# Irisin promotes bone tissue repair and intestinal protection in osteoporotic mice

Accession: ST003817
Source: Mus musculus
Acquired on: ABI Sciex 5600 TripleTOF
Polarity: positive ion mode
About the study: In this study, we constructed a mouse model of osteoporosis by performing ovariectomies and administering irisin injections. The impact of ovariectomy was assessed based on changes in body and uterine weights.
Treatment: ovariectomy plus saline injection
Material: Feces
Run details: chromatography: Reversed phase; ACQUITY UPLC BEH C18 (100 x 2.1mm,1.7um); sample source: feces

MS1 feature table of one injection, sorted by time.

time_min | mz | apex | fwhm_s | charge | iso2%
10.34 | 142.1649 | 7.3e5 | 10 | - | -
10.36 | 140.1265 | 9.1e5 | 107 | - | -
10.38 | 282.2794 | 1.2e6 | 14 | 1 | -
10.39 | 85.0483 | 1.0e6 | 83 | - | -
10.41 | 140.0819 | 3.1e6 | 2 | - | -
10.43 | 83.0610 | 7.1e6 | 3 | - | -
10.43 | 87.0922 | 4.7e6 | 55 | - | -
10.43 | 113.0712 | 4.3e6 | 3 | - | -
10.43 | 101.0349 | 4.2e6 | 3 | - | -
10.43 | 85.0402 | 3.4e6 | 2 | - | -
10.43 | 101.0712 | 3.0e6 | 3 | - | -
10.43 | 123.0795 | 3.0e6 | 3 | - | -
10.43 | 99.0559 | 1.8e6 | 3 | - | -
10.43 | 76.0400 | 1.6e6 | 3 | - | -
10.43 | 115.0505 | 1.3e6 | 3 | - | -
10.43 | 112.0872 | 1.2e6 | 3 | - | -
10.43 | 97.0766 | 1.1e6 | 3 | - | -
10.43 | 112.0508 | 9.8e5 | 5 | - | -
10.43 | 126.1028 | 9.6e5 | 3 | - | -
10.43 | 139.0745 | 9.5e5 | 3 | - | -
10.44 | 88.0762 | 4.3e6 | 97 | - | -
10.44 | 537.5358 | 1.6e6 | 49 | - | -
10.44 | 298.3106 | 8.7e5 | 8 | - | -
10.48 | 125.1075 | 1.7e6 | 187 | - | -
10.48 | 116.1073 | 8.2e5 | 189 | - | -
10.48 | 129.1406 | 7.0e5 | 4 | - | -
10.50 | 111.0920 | 7.1e6 | 180 | - | -
10.50 | 110.0716 | 1.6e6 | 3 | - | -
10.50 | 123.0796 | 1.5e6 | 5 | - | -
10.50 | 112.0873 | 1.3e6 | 3 | - | -
10.50 | 126.1028 | 1.1e6 | 5 | - | -
10.52 | 113.1076 | 3.4e6 | 188 | - | -
10.52 | 145.1337 | 8.5e5 | 166 | - | -
10.53 | 83.0610 | 4.9e6 | 4 | - | -
10.53 | 113.0712 | 2.8e6 | 4 | - | -
10.53 | 140.0819 | 2.6e6 | 4 | - | -
10.53 | 85.0402 | 2.1e6 | 5 | - | -
10.53 | 99.0559 | 1.7e6 | 3 | - | -
10.53 | 433.3680 | 1.5e6 | 14 | - | -
10.53 | 76.0400 | 1.5e6 | 5 | - | -
10.53 | 569.5983 | 1.3e6 | 18 | 1 | -
10.53 | 139.0740 | 1.0e6 | 3 | - | -
10.53 | 81.0454 | 8.5e5 | 2 | - | -
10.54 | 416.3651 | 5.7e6 | 18 | 1 | 7
10.54 | 171.1494 | 4.8e6 | 204 | - | -
10.54 | 217.1049 | 9.7e5 | 136 | - | -
10.54 | 663.4539 | 7.1e5 | 60 | - | -
10.54 | 98.0931 | 6.9e5 | 13 | - | -
10.55 | 285.3032 | 1.2e6 | 16 | 2 | -
10.57 | 211.1331 | 7.0e5 | 191 | - | -
10.58 | 381.3519 | 1.1e6 | 27 | - | -
10.58 | 98.0936 | 7.9e5 | 13 | - | -
10.59 | 494.5662 | 2.5e6 | 11 | 1 | 7
10.60 | 431.3524 | 1.3e6 | 10 | - | -
10.61 | 140.0819 | 3.2e6 | 3 | - | -
10.61 | 112.0509 | 1.5e6 | 9 | - | -
10.64 | 663.5173 | 1.2e6 | 15 | - | -
10.65 | 101.0713 | 4.1e6 | 8 | - | -
10.65 | 383.2043 | 1.3e6 | 187 | - | -
10.65 | 326.3421 | 8.8e5 | 8 | - | -
10.66 | 446.3756 | 4.6e6 | 9 | 1 | 5
10.66 | 165.0912 | 3.5e6 | 9 | 1 | -
10.66 | 445.3680 | 3.4e6 | 10 | - | -
10.66 | 100.0641 | 3.2e6 | 4 | - | -
10.66 | 429.3733 | 2.0e6 | 19 | 1 | -
10.66 | 559.5177 | 2.0e6 | 17 | - | -
10.67 | 468.3578 | 2.1e6 | 7 | 1 | -
10.67 | 443.3520 | 8.3e5 | 9 | - | -
10.67 | 554.5147 | 7.4e5 | 32 | 1 | -
10.68 | 140.0684 | 9.4e5 | 8 | - | -
10.68 | 625.5015 | 7.5e5 | 27 | 1 | -
10.70 | 762.5583 | 9.9e5 | 43 | - | -
10.70 | 560.5210 | 8.7e5 | 11 | - | -
10.71 | 182.1906 | 2.6e6 | 3 | - | -
10.72 | 87.0923 | 5.4e6 | 21 | - | -
10.72 | 76.0400 | 2.6e6 | 8 | - | -
10.72 | 605.4756 | 2.6e6 | 8 | 1 | -
10.73 | 583.4938 | 1.4e6 | 8 | 1 | -
10.74 | 128.1388 | 1.3e6 | 10 | - | -
10.74 | 142.1535 | 9.8e5 | 14 | - | -
10.75 | 466.5351 | 6.4e6 | 18 | 1 | 6
10.77 | 584.4224 | 8.3e5 | 15 | - | -
10.78 | 83.0610 | 6.8e6 | 13 | - | -
10.78 | 101.0349 | 4.7e6 | 7 | - | -
10.78 | 115.0505 | 1.6e6 | 6 | - | -
10.80 | 352.3578 | 1.1e6 | 7 | 1 | -
10.81 | 128.1389 | 1.3e6 | 11 | - | -
10.81 | 655.5260 | 1.1e6 | 21 | - | -
10.81 | 677.5078 | 1.0e6 | 20 | - | -
10.83 | 123.0792 | 3.2e6 | 8 | - | -
10.83 | 81.0454 | 1.2e6 | 11 | - | -
10.83 | 126.1028 | 9.1e5 | 6 | - | -
10.83 | 143.1068 | 9.0e5 | 6 | - | -
10.83 | 125.0843 | 8.5e5 | 11 | - | -
10.84 | 113.0713 | 6.2e6 | 3 | - | -
10.84 | 140.0819 | 4.3e6 | 5 | - | -
10.84 | 85.0403 | 3.5e6 | 6 | - | -
10.84 | 99.0559 | 2.2e6 | 3 | - | -
10.84 | 139.0742 | 1.6e6 | 4 | - | -
10.84 | 110.0716 | 1.2e6 | 4 | - | -
10.84 | 112.0873 | 1.1e6 | 3 | - | -
10.84 | 97.0767 | 1.0e6 | 4 | - | -
10.87 | 585.2701 | 1.4e6 | 9 | 1 | -
10.87 | 584.2632 | 1.2e6 | 11 | - | -
10.88 | 565.5669 | 8.2e5 | 92 | - | -
10.90 | 395.3677 | 8.9e5 | 14 | - | -
10.92 | 128.1386 | 1.4e6 | 9 | - | -
10.92 | 115.1233 | 9.1e5 | 166 | - | -
10.92 | 129.1408 | 7.4e5 | 8 | - | -
10.93 | 100.1093 | 3.7e6 | 8 | - | -
10.96 | 101.0349 | 5.7e6 | 4 | - | -
10.96 | 101.0712 | 2.8e6 | 4 | - | -
10.96 | 76.0400 | 1.4e6 | 3 | - | -
10.96 | 115.0505 | 1.3e6 | 4 | - | -
11.00 | 473.3179 | 1.3e6 | 6 | 1 | -
11.00 | 572.4233 | 1.1e6 | 6 | 1 | -
11.00 | 518.3761 | 6.9e5 | 6 | - | -
11.02 | 101.0349 | 5.3e6 | 3 | - | -
11.02 | 140.0819 | 4.7e6 | 3 | - | -
11.02 | 123.0792 | 4.7e6 | 6 | - | -
11.02 | 85.0402 | 4.5e6 | 3 | - | -
11.02 | 99.0559 | 3.6e6 | 3 | - | -
11.02 | 76.0400 | 2.2e6 | 3 | - | -
11.02 | 115.0505 | 1.8e6 | 3 | - | -
11.02 | 156.0769 | 1.1e6 | 9 | - | -
11.02 | 163.0980 | 9.0e5 | 11 | - | -
11.02 | 401.3417 | 7.9e5 | 9 | 1 | -
11.04 | 568.4274 | 7.1e6 | 9 | 1 | 11
11.04 | 298.3107 | 2.2e6 | 9 | 1 | -
11.04 | 585.4298 | 6.9e5 | 6 | 1 | -
11.05 | 567.4202 | 3.0e6 | 8 | - | -
11.05 | 532.3849 | 2.5e6 | 56 | - | -
11.05 | 405.2616 | 9.4e5 | 51 | - | -
11.06 | 140.0820 | 3.3e6 | 3 | - | -
11.06 | 345.3367 | 2.9e6 | 8 | 1 | -
11.06 | 537.3402 | 1.4e6 | 36 | 1 | -
11.08 | 425.2151 | 2.9e6 | 21 | 1 | -
11.08 | 448.2908 | 7.0e5 | 21 | - | -
11.09 | 625.3924 | 8.2e5 | 25 | - | -
11.09 | 129.1407 | 7.0e5 | 7 | - | -
11.10 | 449.2875 | 1.5e6 | 44 | - | -
11.10 | 581.3662 | 1.1e6 | 30 | - | -
11.10 | 142.1536 | 9.8e5 | 26 | - | -
11.10 | 152.1435 | 9.5e5 | 165 | - | -
11.10 | 533.3882 | 8.4e5 | 35 | - | -
11.11 | 576.4111 | 2.5e6 | 45 | - | -
11.11 | 488.3586 | 1.9e6 | 66 | 1 | -
11.11 | 493.3139 | 1.9e6 | 26 | - | -
11.11 | 708.4879 | 1.1e6 | 34 | - | -
11.12 | 83.0611 | 6.3e6 | 3 | 1 | -
11.12 | 113.0713 | 4.8e6 | 3 | - | -
11.12 | 76.0400 | 1.9e6 | 6 | - | -
11.12 | 112.0509 | 1.4e6 | 6 | - | -
11.12 | 115.0505 | 1.3e6 | 4 | - | -
11.12 | 110.0715 | 1.2e6 | 11 | - | -
11.13 | 100.0640 | 4.0e6 | 2 | - | -
11.13 | 85.0403 | 3.6e6 | 4 | - | -
11.13 | 140.0820 | 3.5e6 | 3 | - | -
11.13 | 99.0559 | 2.3e6 | 6 | - | -
11.13 | 81.0454 | 1.5e6 | 3 | - | -
11.13 | 139.0743 | 1.3e6 | 3 | - | -
11.13 | 100.0961 | 1.0e6 | 8 | - | -
11.16 | 116.1436 | 2.1e6 | 167 | - | -
11.16 | 664.4628 | 1.5e6 | 52 | - | -
11.16 | 577.4144 | 8.6e5 | 35 | 1 | -
11.17 | 100.1092 | 4.5e6 | 11 | - | -
11.17 | 88.0763 | 3.5e6 | 11 | 1 | -
11.17 | 444.3323 | 1.5e6 | 111 | - | -
11.18 | 142.1537 | 1.0e6 | 21 | - | -
11.19 | 620.4374 | 2.1e6 | 48 | 1 | -
11.19 | 554.4786 | 9.0e5 | 18 | - | -
11.19 | 311.2583 | 7.3e5 | 8 | - | -
11.20 | 94.0656 | 1.3e6 | 195 | - | -
11.20 | 279.2322 | 1.1e6 | 18 | 1 | -
11.20 | 752.5159 | 7.5e5 | 21 | - | -
11.20 | 632.4947 | 7.2e5 | 10 | - | -
11.24 | 100.1159 | 3.4e6 | 15 | - | -
11.25 | 101.0349 | 5.1e6 | 5 | - | -
11.25 | 101.0712 | 2.8e6 | 6 | - | -
11.25 | 115.0505 | 1.8e6 | 5 | - | -
11.25 | 649.5644 | 8.1e5 | 22 | - | -
11.26 | 83.0610 | 6.1e6 | 5 | 1 | -
11.26 | 284.2952 | 5.5e6 | 17 | 1 | -
11.26 | 113.0713 | 5.1e6 | 5 | - | -
11.26 | 123.0793 | 3.8e6 | 5 | 1 | -
11.26 | 76.0400 | 3.3e6 | 3 | - | -
11.26 | 99.0559 | 2.7e6 | 4 | - | -
11.26 | 463.3786 | 2.1e6 | 12 | 1 | -
11.26 | 631.4911 | 2.0e6 | 9 | - | -
11.26 | 81.0454 | 1.3e6 | 3 | - | -
11.26 | 562.4832 | 1.2e6 | 9 | 1 | -
11.26 | 156.0769 | 7.7e5 | 5 | - | -
11.26 | 627.5823 | 7.1e5 | 15 | 1 | -
11.29 | 87.0923 | 5.1e6 | 6 | - | -
11.29 | 115.1314 | 3.2e6 | 165 | - | -
11.29 | 75.1005 | 2.4e6 | 129 | - | -
11.29 | 485.3608 | 9.9e5 | 14 | 1 | -
11.30 | 88.0763 | 3.5e6 | 64 | - | -
11.30 | 88.1126 | 3.0e6 | 159 | - | -
11.30 | 127.1232 | 3.0e6 | 183 | - | -
11.30 | 141.1468 | 1.6e6 | 165 | - | -
11.33 | 85.0402 | 3.9e6 | 3 | - | -
11.34 | 651.5177 | 8.8e5 | 34 | 1 | -
11.36 | 76.0400 | 2.4e6 | 4 | - | -
11.36 | 142.1648 | 8.1e5 | 13 | - | -
11.37 | 113.0713 | 6.5e6 | 4 | - | -
11.37 | 123.0793 | 4.5e6 | 5 | - | -
11.37 | 140.0820 | 3.8e6 | 4 | - | -
11.37 | 99.0559 | 2.6e6 | 4 | - | -
11.37 | 115.0505 | 1.8e6 | 4 | - | -
11.37 | 139.0742 | 1.4e6 | 4 | - | -
11.37 | 81.0454 | 1.3e6 | 3 | - | -
11.37 | 97.0767 | 8.9e5 | 6 | - | -
11.38 | 101.0349 | 5.8e6 | 5 | - | -
11.38 | 101.0713 | 3.3e6 | 5 | - | -
11.38 | 149.0235 | 2.7e6 | 6 | - | -
11.38 | 110.0716 | 1.4e6 | 5 | - | -
11.38 | 112.0873 | 8.5e5 | 5 | - | -
11.38 | 126.1029 | 7.4e5 | 5 | - | -
11.38 | 143.1068 | 7.0e5 | 5 | - | -
11.39 | 479.3737 | 1.1e6 | 8 | 1 | -
11.40 | 87.0923 | 4.9e6 | 8 | - | -
11.40 | 578.5123 | 2.3e6 | 32 | 1 | -
11.40 | 383.3676 | 1.8e6 | 15 | - | -
11.41 | 128.1387 | 1.5e6 | 19 | - | -
11.44 | 87.0558 | 1.4e6 | 127 | - | -
11.44 | 98.1003 | 8.4e5 | 13 | - | -
11.45 | 100.1093 | 3.9e6 | 6 | - | -
11.47 | 142.1549 | 1.6e6 | 9 | - | -
11.47 | 163.0392 | 1.4e6 | 6 | - | -
11.47 | 112.0873 | 1.2e6 | 3 | - | -
11.48 | 113.0713 | 6.6e6 | 6 | - | -
11.48 | 140.0819 | 6.4e6 | 4 | - | -
11.48 | 123.0793 | 6.2e6 | 5 | 1 | 24
11.48 | 85.0403 | 5.4e6 | 4 | - | -
11.48 | 100.0641 | 2.9e6 | 3 | - | -
11.48 | 99.0559 | 2.9e6 | 5 | - | -
11.48 | 112.0509 | 2.4e6 | 4 | - | -
11.48 | 139.0742 | 2.2e6 | 4 | - | -
11.48 | 98.0720 | 1.2e6 | 112 | - | -
11.48 | 156.0769 | 1.1e6 | 4 | - | -
11.48 | 97.0767 | 1.0e6 | 6 | - | -
11.48 | 121.0652 | 8.2e5 | 6 | - | -
11.48 | 163.0980 | 8.2e5 | 4 | - | -
11.51 | 128.1486 | 1.5e6 | 139 | - | -
11.51 | 81.0454 | 1.5e6 | 4 | - | -
11.52 | 101.0349 | 5.6e6 | 6 | - | -
11.52 | 76.0400 | 2.5e6 | 6 | - | -
11.52 | 115.0505 | 1.6e6 | 6 | - | -
11.53 | 98.0936 | 7.6e5 | 8 | - | -
11.55 | 142.1651 | 1.0e6 | 21 | - | -
11.55 | 98.1003 | 8.0e5 | 14 | - | -
11.58 | 129.1408 | 8.8e5 | 16 | - | -
11.58 | 123.0809 | 7.1e5 | 9 | - | -
11.59 | 99.1005 | 6.8e6 | 3 | - | -
11.59 | 522.5978 | 1.8e6 | 18 | 1 | -
11.59 | 695.5069 | 8.8e5 | 17 | - | -
11.59 | 299.2583 | 7.9e5 | 72 | - | -
11.59 | 157.1783 | 7.6e5 | 161 | - | -
11.60 | 83.0610 | 5.9e6 | 3 | - | -
11.60 | 113.0713 | 4.3e6 | 3 | - | -
11.60 | 125.0905 | 3.6e6 | 3 | - | -
11.60 | 101.0349 | 3.6e6 | 4 | - | -
11.60 | 76.0400 | 2.6e6 | 4 | - | -
11.60 | 85.0402 | 2.5e6 | 4 | - | -
11.60 | 99.0559 | 2.4e6 | 3 | - | -
11.60 | 81.0454 | 1.3e6 | 4 | - | -
11.61 | 100.0961 | 1.3e6 | 18 | - | -
11.63 | 100.1159 | 4.4e6 | 12 | - | -
11.64 | 155.1544 | 3.1e6 | 181 | - | -
11.65 | 427.3578 | 8.1e5 | 12 | 1 | -
11.66 | 113.0713 | 6.0e6 | 5 | - | -
11.66 | 100.0640 | 2.2e6 | 6 | - | -
11.68 | 87.0923 | 5.5e6 | 9 | - | -
11.68 | 115.0505 | 1.7e6 | 5 | - | -
11.68 | 128.1387 | 1.4e6 | 18 | - | -
11.68 | 482.9542 | 7.0e5 | 68 | - | -
11.70 | 83.0610 | 5.9e6 | 5 | - | -
11.70 | 123.0793 | 3.7e6 | 4 | - | -
11.70 | 140.0819 | 3.5e6 | 4 | - | -
11.70 | 677.5325 | 3.4e6 | 25 | 1 | 14
11.70 | 85.0402 | 3.1e6 | 5 | - | -
11.70 | 385.3470 | 3.1e6 | 18 | 1 | -
11.70 | 99.0559 | 2.5e6 | 3 | - | -
11.70 | 81.0454 | 1.6e6 | 3 | - | -
11.70 | 110.0716 | 1.3e6 | 3 | - | -
11.70 | 125.0843 | 1.1e6 | 3 | - | -
11.70 | 139.0747 | 9.7e5 | 8 | - | -
11.70 | 97.0767 | 9.6e5 | 4 | - | -
11.70 | 112.0873 | 9.2e5 | 3 | - | -
11.72 | 122.0967 | 7.9e5 | 172 | - | -
11.73 | 413.3783 | 1.0e6 | 16 | 1 | -
11.74 | 447.3838 | 3.5e6 | 18 | 1 | -
11.74 | 587.5486 | 1.6e6 | 31 | - | -
11.77 | 83.0610 | 4.6e6 | 3 | - | -
11.77 | 113.0712 | 2.5e6 | 2 | - | -
11.77 | 165.0912 | 2.5e6 | 21 | 1 | -
11.77 | 110.0715 | 1.2e6 | 2 | - | -
11.77 | 97.0766 | 8.8e5 | 3 | - | -
11.78 | 445.3678 | 2.4e6 | 8 | 1 | -
11.78 | 101.0349 | 2.1e6 | 3 | - | -
11.78 | 140.0819 | 1.8e6 | 3 | - | -
11.78 | 112.0509 | 1.1e6 | 6 | - | -
11.79 | 182.1907 | 8.8e5 | 3 | - | -
11.80 | 99.1005 | 7.3e6 | 4 | 1 | -
11.81 | 127.1313 | 1.4e6 | 153 | - | -
11.81 | 128.1475 | 9.9e5 | 44 | - | -
11.81 | 411.3628 | 9.8e5 | 25 | - | -
11.81 | 142.1649 | 6.9e5 | 25 | - | -
11.83 | 101.0349 | 3.0e6 | 3 | - | -
11.83 | 100.0961 | 9.8e5 | 18 | - | -
11.84 | 395.3678 | 1.7e6 | 23 | - | -
11.84 | 142.1424 | 8.0e5 | 130 | - | -
11.85 | 87.0923 | 5.5e6 | 12 | - | -
11.85 | 128.1387 | 1.6e6 | 15 | - | -
11.85 | 559.5180 | 1.3e6 | 36 | - | -
11.85 | 98.0937 | 8.7e5 | 11 | - | -
11.87 | 113.0712 | 3.4e6 | 3 | - | -
11.87 | 101.0349 | 3.1e6 | 3 | - | -
11.87 | 140.0819 | 2.7e6 | 4 | - | -
11.87 | 99.0559 | 1.1e6 | 4 | - | -
11.87 | 76.0400 | 1.0e6 | 7 | - | -
11.88 | 370.3554 | 2.5e6 | 44 | - | -
11.88 | 98.0935 | 8.4e5 | 2 | - | -
11.90 | 99.1005 | 6.7e6 | 4 | - | -
11.93 | 639.5174 | 4.4e6 | 29 | 1 | -
11.93 | 128.1388 | 1.4e6 | 15 | - | -
11.94 | 76.0400 | 2.4e6 | 4 | - | -
11.94 | 99.0559 | 2.2e6 | 4 | - | -
11.94 | 81.0454 | 1.2e6 | 7 | - | -
11.94 | 142.1658 | 6.9e5 | 11 | - | -
11.95 | 83.0610 | 6.6e6 | 4 | 1 | -
11.95 | 113.0713 | 5.1e6 | 4 | 1 | -
11.95 | 101.0349 | 4.3e6 | 4 | - | -
11.95 | 123.0793 | 4.2e6 | 3 | 1 | 24
11.95 | 101.0712 | 2.4e6 | 5 | - | -
11.95 | 112.0509 | 1.5e6 | 6 | - | -
11.95 | 112.0873 | 1.1e6 | 3 | - | -
11.95 | 97.0767 | 1.1e6 | 4 | - | -
11.95 | 139.0740 | 1.0e6 | 9 | - | -
11.95 | 110.0715 | 9.6e5 | 3 | - | -
11.95 | 126.1029 | 7.4e5 | 3 | - | -
11.97 | 85.0402 | 3.3e6 | 4 | - | -
11.97 | 140.0819 | 2.7e6 | 3 | - | -
11.98 | 100.0640 | 3.5e6 | 7 | - | -
12.00 | 100.1158 | 3.1e6 | 8 | - | -
12.01 | 76.0400 | 2.8e6 | 4 | - | -
12.02 | 322.3053 | 1.4e6 | 130 | 3 | -
12.02 | 592.4722 | 9.3e5 | 24 | 1 | -
12.04 | 633.5068 | 7.6e5 | 10 | 1 | -
12.05 | 101.0349 | 4.1e6 | 6 | - | -
12.06 | 397.3833 | 3.6e6 | 20 | 1 | -
12.08 | 115.0505 | 1.2e6 | 6 | - | -
12.09 | 100.0640 | 1.2e6 | 4 | - | -
12.12 | 125.0905 | 5.9e6 | 6 | - | -
12.12 | 123.0792 | 3.6e6 | 6 | - | -
12.12 | 140.0820 | 3.4e6 | 3 | - | -
12.12 | 81.0454 | 1.1e6 | 4 | - | -
12.12 | 110.0716 | 9.3e5 | 7 | - | -
12.17 | 87.0923 | 5.1e6 | 7 | - | -
12.19 | 87.1004 | 9.0e5 | 141 | - | -
12.23 | 140.0819 | 5.0e6 | 2 | - | -
12.23 | 87.0923 | 4.8e6 | 4 | - | -
12.23 | 113.0713 | 4.1e6 | 7 | - | -
12.23 | 139.0744 | 1.7e6 | 3 | - | -
12.23 | 81.0454 | 1.4e6 | 5 | - | -
12.23 | 100.0960 | 1.1e6 | 10 | - | -
12.25 | 83.0610 | 5.1e6 | 7 | - | -
12.25 | 110.0716 | 9.7e5 | 7 | - | -
12.26 | 101.0349 | 4.1e6 | 8 | - | -
12.26 | 182.1907 | 1.2e6 | 3 | - | -
12.28 | 123.0794 | 4.7e6 | 7 | 1 | 24
12.28 | 85.0402 | 3.9e6 | 6 | - | -
12.28 | 99.0559 | 2.0e6 | 6 | - | -
12.28 | 100.0641 | 1.9e6 | 3 | - | -
12.28 | 112.0509 | 1.6e6 | 6 | - | -
12.28 | 156.0768 | 7.0e5 | 6 | - | -
12.29 | 98.0932 | 7.8e5 | 7 | - | -
12.30 | 76.0400 | 2.4e6 | 3 | - | -
12.30 | 115.0505 | 1.8e6 | 3 | - | -
12.33 | 681.5073 | 8.0e5 | 34 | 1 | -
12.34 | 87.0923 | 4.9e6 | 6 | - | -
12.34 | 128.1395 | 1.5e6 | 6 | - | -
12.34 | 693.5635 | 1.4e6 | 46 | 1 | -
12.34 | 667.5393 | 1.0e6 | 35 | - | -
12.35 | 285.2427 | 1.1e6 | 30 | 1 | -
12.36 | 85.0851 | 3.8e6 | 4 | - | -
12.36 | 660.5774 | 6.9e5 | 29 | - | -
12.38 | 101.0349 | 4.1e6 | 4 | - | -
12.38 | 83.0610 | 4.1e6 | 3 | - | -
12.38 | 113.0713 | 3.6e6 | 3 | - | -
12.38 | 99.0559 | 1.6e6 | 4 | - | -
12.38 | 115.0505 | 1.3e6 | 4 | - | -
12.38 | 76.0400 | 1.3e6 | 3 | - | -
12.38 | 142.1651 | 9.0e5 | 6 | - | -
12.39 | 100.1159 | 4.2e6 | 13 | - | -
12.39 | 100.0961 | 1.1e6 | 14 | - | -
12.39 | 602.5124 | 7.5e5 | 9 | 1 | -
12.41 | 100.1091 | 3.8e6 | 12 | - | -
12.41 | 128.1388 | 1.7e6 | 15 | - | -
